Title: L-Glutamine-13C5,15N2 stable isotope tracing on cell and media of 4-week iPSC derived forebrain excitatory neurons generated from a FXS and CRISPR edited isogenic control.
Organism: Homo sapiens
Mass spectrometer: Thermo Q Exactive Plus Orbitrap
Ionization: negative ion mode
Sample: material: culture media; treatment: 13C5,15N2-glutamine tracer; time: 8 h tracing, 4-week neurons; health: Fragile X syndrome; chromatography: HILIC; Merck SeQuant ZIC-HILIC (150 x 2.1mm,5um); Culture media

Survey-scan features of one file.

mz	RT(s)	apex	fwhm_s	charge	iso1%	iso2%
84.019	212	5.8e5	4	-	-	-
243.100	212	5.6e5	6	1	5	-
153.030	212	5.6e5	7	-	-	-
180.077	212	5.5e5	7	-	-	-
148.062	212	5.4e5	6	-	-	-
93.045	212	5.3e5	7	-	-	-
123.030	212	5.3e5	4	-	-	-
146.046	212	4.9e5	6	-	-	-
149.054	212	4.7e5	7	-	-	-
232.084	212	4.5e5	3	-	-	-
126.030	212	4.3e5	7	-	-	-
116.034	212	4.2e5	7	-	-	-
125.071	212	4.1e5	7	-	-	-
227.105	212	4.1e5	6	-	-	-
100.003	212	4.0e5	7	-	-	-
141.030	212	4.0e5	6	-	-	-
224.094	212	3.9e5	6	-	-	-
72.992	212	3.9e5	4	-	-	-
119.048	212	3.8e5	6	-	-	-
213.078	212	3.7e5	10	-	-	-
149.082	212	3.7e5	6	-	-	-
96.044	212	3.5e5	7	-	-	-
167.057	212	3.5e5	7	-	-	-
189.041	212	3.5e5	9	-	-	-
152.082	212	3.4e5	6	-	-	-
121.003	212	3.4e5	4	-	-	-
160.070	212	3.3e5	9	-	-	-
240.089	212	3.2e5	4	1	5	-
168.041	212	3.2e5	4	-	-	-
230.068	212	3.2e5	6	-	-	-
85.003	212	3.1e5	4	-	-	-
141.020	212	3.1e5	6	-	-	-
181.051	212	3.1e5	9	-	-	-
164.057	212	3.1e5	6	-	-	-
267.100	212	3.0e5	6	-	-	-
153.066	212	2.9e5	7	-	-	-
227.069	212	2.9e5	3	-	-	-
145.015	212	2.8e5	6	-	-	-
220.084	212	2.8e5	3	-	-	-
207.088	212	2.7e5	7	-	-	-
194.057	212	2.7e5	6	-	-	-
182.056	212	2.7e5	7	-	-	-
175.025	212	2.7e5	6	-	-	-
85.039	212	2.6e5	7	-	-	-
112.003	212	2.6e5	4	-	-	-
222.078	212	2.6e5	6	-	-	-
206.068	212	2.6e5	6	-	-	-
139.014	212	2.6e5	7	-	-	-
238.085	212	2.6e5	3	-	-	-
197.058	212	2.6e5	7	-	-	-
179.093	212	2.5e5	7	-	-	-
168.077	212	2.5e5	7	-	-	-
96.019	212	2.5e5	4	-	-	-
134.054	212	2.5e5	7	-	-	-
204.052	212	2.4e5	6	-	-	-
226.085	212	2.4e5	3	-	-	-
207.052	212	2.2e5	6	-	-	-
221.104	212	2.2e5	58	-	-	-
231.100	212	2.2e5	7	-	-	-
244.120	212	2.1e5	3	-	-	-
180.041	212	2.0e5	7	-	-	-
176.065	212	1.9e5	7	-	-	-
229.073	212	1.8e5	3	-	-	-
190.081	212	1.8e5	9	-	-	-
163.051	212	1.8e5	10	-	-	-
175.098	212	1.8e5	9	-	-	-
188.082	212	1.8e5	9	-	-	-
101.034	212	1.7e5	6	-	-	-
173.065	212	1.7e5	9	-	-	-
228.053	212	1.6e5	5	-	-	-
121.029	213	1.1e6	9	-	-	-
225.089	215	9.2e5	6	-	-	-
228.089	215	7.4e5	6	-	-	-
237.089	215	7.2e5	3	-	-	-
230.105	215	5.2e5	7	-	-	-
255.100	215	4.9e5	7	-	-	-
223.074	215	3.7e5	6	-	-	-
282.111	215	2.7e5	6	-	-	-
249.090	215	2.4e5	6	-	-	-
214.110	215	2.3e5	9	-	-	-
199.081	215	1.8e5	9	-	-	-
280.096	215	1.8e5	7	-	-	-
188.046	215	1.7e5	9	-	-	-
166.054	216	1.1e6	193	-	-	-
107.037	218	2.2e5	9	-	-	-
133.991	218	1.7e5	13	-	-	-
115.075	219	7.0e5	129	-	-	-
100.984	219	1.6e5	24	-	-	-
265.050	221	1.6e5	35	-	-	-
85.028	222	4.9e5	45	-	-	-
226.073	222	4.4e5	3	-	-	-
224.094	222	4.3e5	4	-	-	-
268.096	222	1.8e5	14	-	-	-
228.089	222	7.3e5	4	-	-	-
239.105	222	5.4e5	4	-	-	-
230.105	222	4.9e5	4	-	-	-
241.084	222	4.4e5	4	-	-	-
242.105	222	3.8e5	9	-	-	-
251.105	222	3.3e5	4	-	-	-
269.116	222	3.3e5	8	-	-	-
